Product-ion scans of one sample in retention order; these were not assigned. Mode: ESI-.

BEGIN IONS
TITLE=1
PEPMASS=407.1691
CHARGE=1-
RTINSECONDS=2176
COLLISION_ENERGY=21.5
68.9942 6
70.0094 25
110.9860 3
112.9842 100
133.0441 3
END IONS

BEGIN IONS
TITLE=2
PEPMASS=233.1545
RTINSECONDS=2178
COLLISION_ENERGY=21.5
100.9246 1
112.9843 12
116.9194 2
138.9987 37
144.9514 2
145.9231 2
157.8843 10
158.8833 4
158.8925 7
159.8927 11
176.9405 2
188.9422 8
189.9403 2
200.8654 5
200.9396 33
201.8641 3
201.9402 37
233.1519 100
END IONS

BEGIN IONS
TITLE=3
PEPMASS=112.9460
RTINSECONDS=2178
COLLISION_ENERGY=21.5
68.9942 100
END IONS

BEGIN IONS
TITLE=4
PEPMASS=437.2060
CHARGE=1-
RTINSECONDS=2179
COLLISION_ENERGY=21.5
68.9942 9
112.9843 100
END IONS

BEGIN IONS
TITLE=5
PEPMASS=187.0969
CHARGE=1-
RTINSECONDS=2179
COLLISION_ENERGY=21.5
59.0123 2
99.9244 7
100.9322 4
115.9195 3
116.9272 4
121.9522 2
125.0595 2
125.0960 47
126.0996 3
142.8973 22
143.1068 2
143.8977 20
157.0825 2
158.8919 25
159.8928 34
169.0865 2
187.0970 100
END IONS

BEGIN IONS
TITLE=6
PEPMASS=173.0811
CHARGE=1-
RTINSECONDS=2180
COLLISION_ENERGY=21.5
57.0329 4
59.0122 12
59.9057 3
76.9575 4
78.9531 9
81.0249 3
99.9592 3
111.0803 45
112.9841 12
127.1115 6
129.0543 5
129.0910 4
155.8861 6
156.8938 7
173.0811 100
END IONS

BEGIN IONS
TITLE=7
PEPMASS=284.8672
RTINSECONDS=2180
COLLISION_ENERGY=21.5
61.9090 2
112.9841 8
113.0218 2
140.8366 2
158.8899 13
252.8770 100
252.9036 4
284.8663 3
END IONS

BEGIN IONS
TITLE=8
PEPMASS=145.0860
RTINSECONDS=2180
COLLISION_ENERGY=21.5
83.0487 25
87.0070 3
99.0800 18
99.9241 8
100.9322 40
101.0593 25
115.9193 100
116.9194 11
116.9271 4
145.0860 25
END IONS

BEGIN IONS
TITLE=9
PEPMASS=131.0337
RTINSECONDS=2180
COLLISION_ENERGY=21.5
68.9054 100
70.9291 4
85.0645 9
87.0437 22
99.9241 6
103.1041 4
113.0233 6
113.9249 9
117.9376 3
131.0339 10
END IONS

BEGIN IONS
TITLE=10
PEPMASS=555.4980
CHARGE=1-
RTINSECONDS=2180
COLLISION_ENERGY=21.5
55.0749 2
91.0207 3
116.9468 2
121.9048 2
163.0293 2
323.3066 2
461.4738 2
463.4534 3
555.4974 100
END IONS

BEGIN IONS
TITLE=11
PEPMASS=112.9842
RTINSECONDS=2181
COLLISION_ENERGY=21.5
68.9943 100
112.9843 9
END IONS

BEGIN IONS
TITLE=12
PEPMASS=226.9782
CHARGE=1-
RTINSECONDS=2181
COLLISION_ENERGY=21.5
68.9942 8
112.9842 100
END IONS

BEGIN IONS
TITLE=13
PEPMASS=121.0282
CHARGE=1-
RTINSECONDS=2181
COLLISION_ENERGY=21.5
52.9919 3
58.4241 2
63.2731 3
70.9994 13
83.4403 3
104.7188 3
121.0282 100
END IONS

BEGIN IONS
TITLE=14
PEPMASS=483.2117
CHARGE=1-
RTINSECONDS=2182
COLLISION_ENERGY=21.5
54.9654 14
66.0243 15
91.0206 13
100.9325 33
112.9841 69
115.9195 36
158.9746 100
174.9341 16
324.7111 17
END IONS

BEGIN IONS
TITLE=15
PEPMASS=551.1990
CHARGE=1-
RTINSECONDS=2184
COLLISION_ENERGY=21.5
68.9942 10
112.9842 100
END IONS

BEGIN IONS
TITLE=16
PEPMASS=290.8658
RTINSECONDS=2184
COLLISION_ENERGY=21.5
70.9837 5
112.9844 2
164.8882 12
258.8758 100
290.8650 3
END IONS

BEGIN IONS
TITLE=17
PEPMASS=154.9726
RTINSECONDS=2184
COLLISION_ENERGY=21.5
58.9900 12
60.9856 27
68.9942 18
101.0371 2
112.9843 100
154.9728 3
END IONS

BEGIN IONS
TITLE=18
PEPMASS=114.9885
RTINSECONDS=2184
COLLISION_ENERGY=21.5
52.9878 3
68.9942 100
69.9976 4
71.0126 5
95.9112 3
97.9300 6
99.9244 29
114.9884 9
END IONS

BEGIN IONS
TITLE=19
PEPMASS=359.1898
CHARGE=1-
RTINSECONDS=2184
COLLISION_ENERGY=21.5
112.9844 53
156.9789 22
233.1655 100
295.1816 40
332.3177 20
359.1855 40
END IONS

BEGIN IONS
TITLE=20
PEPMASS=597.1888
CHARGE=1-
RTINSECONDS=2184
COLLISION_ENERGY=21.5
91.0204 4
100.9323 19
109.9651 3
112.9843 20
115.9195 42
133.0670 4
158.9745 100
213.1809 3
323.3015 3
333.0395 4
352.7769 3
402.7791 3
452.7046 3
505.5064 4
575.1389 3
END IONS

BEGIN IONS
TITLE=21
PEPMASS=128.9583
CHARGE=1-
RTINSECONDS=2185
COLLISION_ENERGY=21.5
85.0280 100
101.0230 40
END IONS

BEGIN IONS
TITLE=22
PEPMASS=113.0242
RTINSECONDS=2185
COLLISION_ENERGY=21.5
59.0488 2
68.9942 100
END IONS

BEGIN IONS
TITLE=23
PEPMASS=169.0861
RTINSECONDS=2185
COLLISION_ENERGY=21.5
70.0628 49
71.0487 12
84.9528 5
97.0646 12
125.0595 11
125.0960 100
169.0861 63
END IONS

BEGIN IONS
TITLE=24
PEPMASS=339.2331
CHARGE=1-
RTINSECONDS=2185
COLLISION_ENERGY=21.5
163.1115 4
339.2330 100
END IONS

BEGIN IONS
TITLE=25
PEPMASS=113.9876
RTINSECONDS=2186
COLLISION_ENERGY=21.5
57.0330 3
59.0488 5
68.9943 100
69.9976 86
71.0480 2
71.0522 3
113.9876 18
END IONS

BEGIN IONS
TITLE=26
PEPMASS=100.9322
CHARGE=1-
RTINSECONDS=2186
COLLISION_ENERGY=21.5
99.9244 31
100.9244 54
100.9321 100
100.9446 65
100.9663 3
101.0224 4
END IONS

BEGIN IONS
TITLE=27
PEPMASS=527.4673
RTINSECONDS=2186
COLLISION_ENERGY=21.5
52.9969 2
67.0666 1
69.0495 32
75.9789 2
93.0166 2
100.0823 1
110.8894 1
112.9842 4
116.9276 2
212.9106 8
215.9338 2
241.9139 10
278.1687 1
346.1812 2
435.4198 4
436.7424 2
465.7117 2
527.4664 100
END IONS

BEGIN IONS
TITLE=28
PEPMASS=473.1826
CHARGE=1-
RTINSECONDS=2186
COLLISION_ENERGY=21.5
68.9942 8
99.1314 3
112.9842 100
184.8212 4
202.1907 4
291.8009 3
307.1039 3
END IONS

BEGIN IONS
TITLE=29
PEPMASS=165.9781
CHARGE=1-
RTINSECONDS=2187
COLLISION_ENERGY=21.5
69.9277 11
76.9923 1
113.0820 1
122.0950 1
131.9302 1
165.9781 100
END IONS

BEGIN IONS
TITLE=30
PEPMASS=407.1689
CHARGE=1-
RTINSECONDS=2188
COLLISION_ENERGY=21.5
68.9943 7
112.9843 100
147.8214 3
160.9261 3
END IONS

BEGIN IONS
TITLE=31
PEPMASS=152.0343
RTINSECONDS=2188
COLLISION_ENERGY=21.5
71.0510 4
71.0570 7
71.0604 5
71.0638 2
108.0443 3
122.0360 3
152.0342 100
END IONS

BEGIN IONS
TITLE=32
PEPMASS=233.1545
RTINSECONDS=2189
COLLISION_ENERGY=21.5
100.9239 2
112.9841 10
115.9195 1
138.9989 31
144.9525 1
152.1647 1
157.8845 9
158.8832 4
158.8925 8
159.8928 11
175.8887 1
176.9439 2
188.9421 10
200.8661 6
200.9395 32
201.8647 5
201.9405 34
233.1521 100
END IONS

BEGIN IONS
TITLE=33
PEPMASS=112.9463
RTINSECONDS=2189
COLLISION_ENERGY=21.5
59.0488 2
68.9943 100
END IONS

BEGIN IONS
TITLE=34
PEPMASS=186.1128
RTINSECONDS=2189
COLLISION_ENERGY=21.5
98.9383 3
99.9241 5
112.9844 4
125.0961 46
142.1233 3
142.1481 2
142.8973 17
158.8922 30
186.1127 100
END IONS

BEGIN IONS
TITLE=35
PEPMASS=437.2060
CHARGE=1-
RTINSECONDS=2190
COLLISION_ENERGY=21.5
68.9943 10
112.9843 100
END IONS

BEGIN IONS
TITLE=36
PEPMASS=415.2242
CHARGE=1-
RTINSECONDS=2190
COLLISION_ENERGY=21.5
97.1203 41
112.9844 86
212.9103 100
213.9130 68
219.1422 39
241.9137 48
253.0965 47
329.0146 50
END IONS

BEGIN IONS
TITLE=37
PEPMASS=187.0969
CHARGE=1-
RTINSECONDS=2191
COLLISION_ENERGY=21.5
59.0122 2
89.0217 2
99.9244 5
115.9194 5
116.9273 3
125.0594 2
125.0959 42
126.0997 3
129.0549 2
129.9340 2
142.8970 21
143.8978 20
158.8920 32
159.8928 37
169.0864 2
187.0969 100
END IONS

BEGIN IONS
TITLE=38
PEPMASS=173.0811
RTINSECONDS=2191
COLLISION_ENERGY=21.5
57.0331 6
59.0123 9
76.9573 6
78.9531 6
111.0801 44
112.9842 14
127.1114 6
129.0910 7
155.8861 5
156.8940 7
173.0811 100
END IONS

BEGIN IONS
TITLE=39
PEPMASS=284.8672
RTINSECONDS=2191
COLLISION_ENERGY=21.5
70.8939 10
112.9842 9
120.0141 2
158.8896 9
252.8771 100
252.9037 4
284.8675 5
END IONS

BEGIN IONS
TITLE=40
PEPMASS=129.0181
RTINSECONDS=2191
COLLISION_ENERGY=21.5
61.9870 29
85.0281 100
101.0232 31
108.0951 22
129.0181 42
END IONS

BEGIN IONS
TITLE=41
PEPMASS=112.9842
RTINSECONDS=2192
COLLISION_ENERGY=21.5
59.0488 2
68.9943 100
112.9843 9
END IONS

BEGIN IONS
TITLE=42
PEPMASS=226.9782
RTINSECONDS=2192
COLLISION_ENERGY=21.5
68.9942 8
112.9843 100
END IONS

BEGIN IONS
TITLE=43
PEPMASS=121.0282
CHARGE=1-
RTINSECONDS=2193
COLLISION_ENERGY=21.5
70.9995 11
94.0282 5
119.1099 2
121.0282 100
END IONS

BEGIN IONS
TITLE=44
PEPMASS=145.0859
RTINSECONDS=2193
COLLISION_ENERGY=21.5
83.0487 23
99.0801 17
99.9244 7
100.9321 38
101.0594 26
101.9324 5
115.9194 100
116.9194 11
116.9272 6
142.9153 4
145.0859 31
END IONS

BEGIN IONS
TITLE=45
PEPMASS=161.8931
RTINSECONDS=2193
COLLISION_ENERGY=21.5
100.9243 5
106.0720 3
118.0283 7
125.8715 6
161.8948 100
END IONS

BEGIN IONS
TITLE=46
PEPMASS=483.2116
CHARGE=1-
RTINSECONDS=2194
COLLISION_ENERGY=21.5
59.0125 15
70.0298 16
100.9322 21
112.9845 99
115.9194 52
137.0212 20
158.9743 100
191.9807 16
233.9986 19
336.2652 19
437.4876 17
END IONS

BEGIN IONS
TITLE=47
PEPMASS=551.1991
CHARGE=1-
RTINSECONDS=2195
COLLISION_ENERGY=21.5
68.9943 11
112.9843 100
END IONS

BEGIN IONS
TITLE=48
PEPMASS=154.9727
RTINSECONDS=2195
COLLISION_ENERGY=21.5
58.9900 11
60.9856 29
68.9942 18
101.0371 3
112.9843 100
154.9727 2
END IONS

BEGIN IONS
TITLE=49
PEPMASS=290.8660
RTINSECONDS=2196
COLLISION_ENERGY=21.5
164.8879 11
258.8758 100
290.8664 4
END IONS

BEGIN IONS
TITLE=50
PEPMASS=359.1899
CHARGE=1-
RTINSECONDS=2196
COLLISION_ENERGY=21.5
55.9814 16
112.9840 60
137.0645 22
233.1661 100
295.1816 33
END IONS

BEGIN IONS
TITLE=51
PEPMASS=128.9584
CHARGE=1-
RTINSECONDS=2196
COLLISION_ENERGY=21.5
57.0639 15
85.0280 100
101.0229 20
END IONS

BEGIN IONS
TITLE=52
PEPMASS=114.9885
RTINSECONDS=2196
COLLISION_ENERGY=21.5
68.9943 100
69.9975 4
71.0124 4
71.0489 4
93.9836 4
97.9298 8
99.9242 34
114.9885 12
END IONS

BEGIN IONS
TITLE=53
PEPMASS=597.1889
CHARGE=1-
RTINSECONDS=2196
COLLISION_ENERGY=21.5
72.0315 3
91.0208 3
100.9321 21
111.9556 3
112.9841 16
115.9193 44
142.9338 4
147.8505 4
158.9745 100
204.9381 3
332.7865 3
443.4105 3
END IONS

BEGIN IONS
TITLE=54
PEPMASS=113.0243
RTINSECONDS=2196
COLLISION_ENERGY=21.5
68.9942 100
END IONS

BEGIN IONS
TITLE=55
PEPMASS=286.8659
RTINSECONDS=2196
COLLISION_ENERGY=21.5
60.9931 3
71.0555 15
71.0596 8
71.0629 5
112.9842 12
160.8876 8
254.8502 7
254.8755 100
269.1229 4
END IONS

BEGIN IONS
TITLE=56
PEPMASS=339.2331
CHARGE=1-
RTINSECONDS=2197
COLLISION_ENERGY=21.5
163.1116 4
339.2331 100
END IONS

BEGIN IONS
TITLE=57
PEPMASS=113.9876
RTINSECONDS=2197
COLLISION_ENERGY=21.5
57.0331 5
59.0488 6
68.9943 100
69.9976 85
71.0497 5
113.9876 18
END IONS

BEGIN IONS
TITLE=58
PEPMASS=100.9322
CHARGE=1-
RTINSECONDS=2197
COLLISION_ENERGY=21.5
99.9245 45
100.9245 65
100.9321 100
100.9447 74
100.9661 4
END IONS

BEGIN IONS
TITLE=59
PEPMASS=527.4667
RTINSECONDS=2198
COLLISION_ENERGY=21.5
91.0203 3
93.0166 2
112.9839 5
115.9193 2
116.9271 2
161.0087 1
199.8505 3
212.9104 7
215.9333 3
241.9131 9
264.7226 2
278.9218 1
281.8531 2
325.8441 2
435.4209 3
471.4469 2
527.4666 100
END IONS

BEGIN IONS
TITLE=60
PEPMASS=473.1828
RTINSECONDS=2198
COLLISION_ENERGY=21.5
68.9941 9
112.9844 100
147.8348 4
164.0411 3
254.1530 3
274.1000 4
468.1351 3
END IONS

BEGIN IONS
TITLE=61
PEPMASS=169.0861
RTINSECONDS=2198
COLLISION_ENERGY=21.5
71.0487 12
71.0568 18
71.0603 12
79.9625 5
97.0646 13
104.0338 5
123.0804 7
125.0597 13
125.0958 100
169.0860 57
END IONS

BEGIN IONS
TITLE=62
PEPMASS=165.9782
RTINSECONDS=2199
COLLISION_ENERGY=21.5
62.9090 1
70.0080 10
70.0123 2
77.9136 1
83.8766 1
107.0539 1
122.0319 2
165.9781 100
END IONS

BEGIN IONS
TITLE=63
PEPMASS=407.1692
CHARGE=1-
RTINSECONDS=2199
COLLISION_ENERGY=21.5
68.9942 6
70.3679 14
79.4479 3
96.6188 2
96.6252 2
112.9843 100
120.3107 3
187.5411 2
END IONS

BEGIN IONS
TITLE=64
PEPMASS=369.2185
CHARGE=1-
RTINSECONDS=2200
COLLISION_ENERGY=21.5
112.9838 5
232.9861 13
233.1657 61
295.1816 100
END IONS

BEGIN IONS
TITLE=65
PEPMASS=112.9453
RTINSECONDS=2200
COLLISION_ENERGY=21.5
68.9943 100
END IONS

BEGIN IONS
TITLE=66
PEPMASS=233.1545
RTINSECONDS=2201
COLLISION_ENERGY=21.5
112.9842 13
120.0800 1
137.0038 3
138.9988 31
144.9519 2
157.8841 9
158.8831 4
158.8925 7
159.8930 10
171.9948 1
182.1533 1
187.9391 2
188.9421 9
200.8652 6
200.9395 35
201.8648 2
201.9402 33
233.1553 100
END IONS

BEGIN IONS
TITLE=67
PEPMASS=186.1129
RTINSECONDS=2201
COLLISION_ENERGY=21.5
70.0320 26
76.1031 2
82.9875 2
99.9244 4
106.0983 3
112.9844 3
125.0959 48
142.8972 17
158.8921 30
160.0690 3
186.1127 100
END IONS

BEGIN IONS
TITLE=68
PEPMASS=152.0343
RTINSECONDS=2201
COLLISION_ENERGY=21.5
71.0500 3
71.0560 8
71.0597 5
112.9845 2
122.0358 5
152.0343 100
END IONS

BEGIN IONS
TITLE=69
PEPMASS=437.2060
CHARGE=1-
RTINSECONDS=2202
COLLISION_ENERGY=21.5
68.9942 9
69.2905 8
112.9842 100
END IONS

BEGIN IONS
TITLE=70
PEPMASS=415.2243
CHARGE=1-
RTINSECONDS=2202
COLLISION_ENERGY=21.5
212.9105 100
213.9116 92
242.9139 80
273.2402 48
281.8606 42
337.0971 44
END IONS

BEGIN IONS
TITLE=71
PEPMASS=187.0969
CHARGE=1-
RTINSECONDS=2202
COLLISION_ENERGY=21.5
59.0124 4
99.9244 6
100.9323 3
115.0383 2
115.9194 4
116.9271 3
125.0959 45
126.0995 3
142.8972 20
143.0707 2
143.1066 3
143.8978 25
158.8921 29
159.8928 32
187.0970 100
END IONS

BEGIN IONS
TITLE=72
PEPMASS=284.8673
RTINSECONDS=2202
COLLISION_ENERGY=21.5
112.9843 9
126.0357 2
158.8891 11
168.9566 2
252.8771 100
284.8666 4
END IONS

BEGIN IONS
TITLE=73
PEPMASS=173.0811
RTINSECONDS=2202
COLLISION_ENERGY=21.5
57.0331 4
59.0123 13
70.8960 20
76.9575 8
78.9531 13
111.0802 57
112.9843 16
127.1110 8
129.0913 6
155.8857 5
156.8941 11
173.0810 100
END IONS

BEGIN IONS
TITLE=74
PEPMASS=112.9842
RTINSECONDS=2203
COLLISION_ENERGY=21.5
68.9943 100
112.9843 10
END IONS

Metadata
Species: Solanum lycopersicum
Acquired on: Thermo Q Exactive Plus Orbitrap
Preparation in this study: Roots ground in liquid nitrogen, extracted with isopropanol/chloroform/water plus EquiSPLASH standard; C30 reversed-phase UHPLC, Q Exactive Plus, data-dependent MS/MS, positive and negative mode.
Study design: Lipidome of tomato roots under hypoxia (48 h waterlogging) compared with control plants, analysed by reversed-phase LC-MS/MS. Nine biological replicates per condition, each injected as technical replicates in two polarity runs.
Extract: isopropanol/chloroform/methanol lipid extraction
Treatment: control (no waterlogging)
Strain: Moneymaker
Material: roots
Method: C30 reversed phase, negative mode
Dataset: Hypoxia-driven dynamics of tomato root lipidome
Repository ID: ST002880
